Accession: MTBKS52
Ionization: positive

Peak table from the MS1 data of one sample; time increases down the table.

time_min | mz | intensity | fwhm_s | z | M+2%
5.50 | 479.124 | 1.0e1 | 4 | - | -
5.50 | 145.932 | 8.1e0 | 12 | - | -
5.50 | 121.120 | 5.1e0 | 5 | - | -
5.51 | 331.084 | 3.0e1 | 3 | - | -
5.53 | 185.986 | 2.3e1 | 8 | - | -
5.53 | 711.181 | 1.2e1 | 4 | - | -
5.55 | 835.268 | 2.1e1 | 3 | - | -
5.56 | 112.963 | 1.4e1 | 5 | - | -
5.56 | 139.967 | 1.1e1 | 4 | - | -
5.56 | 141.002 | 6.1e0 | 3 | - | -
5.57 | 592.207 | 1.6e1 | 2 | - | -
5.57 | 241.889 | 1.1e1 | 6 | - | -
5.57 | 451.244 | 9.1e0 | 5 | - | -
5.57 | 156.007 | 7.1e0 | 7 | - | -
5.57 | 505.147 | 6.1e0 | 4 | - | -
5.59 | 100.512 | 1.6e1 | 12 | - | -
5.59 | 667.232 | 7.1e0 | 4 | - | -
5.61 | 117.934 | 7.0e0 | 7 | - | -
5.61 | 102.094 | 3.1e1 | 13 | - | -
5.62 | 201.009 | 3.2e1 | 6 | - | -
5.64 | 599.302 | 3.0e1 | 3 | - | -
5.64 | 201.018 | 2.9e1 | 6 | - | -
5.64 | 236.171 | 5.1e0 | 5 | - | -
5.65 | 599.316 | 3.9e1 | 4 | - | -
5.65 | 142.969 | 1.4e1 | 6 | - | -
5.67 | 185.989 | 1.8e1 | 8 | - | -
5.67 | 111.986 | 1.8e1 | 8 | - | -
5.68 | 112.961 | 8.1e0 | 5 | - | -
5.68 | 494.132 | 6.1e0 | 7 | - | -
5.72 | 100.510 | 9.1e0 | 4 | - | -
5.73 | 110.025 | 1.4e1 | 5 | - | -
5.73 | 100.011 | 6.1e0 | 6 | - | -
5.74 | 155.001 | 3.9e1 | 13 | - | -
5.74 | 112.018 | 3.4e1 | 28 | - | -
5.74 | 182.988 | 2.7e1 | 6 | - | -
5.74 | 772.209 | 1.0e1 | 6 | - | -
5.75 | 111.520 | 7.1e0 | 9 | - | -
5.75 | 331.212 | 5.1e0 | 5 | - | -
5.78 | 493.146 | 1.6e1 | 3 | - | -
5.78 | 241.889 | 1.1e1 | 4 | - | -
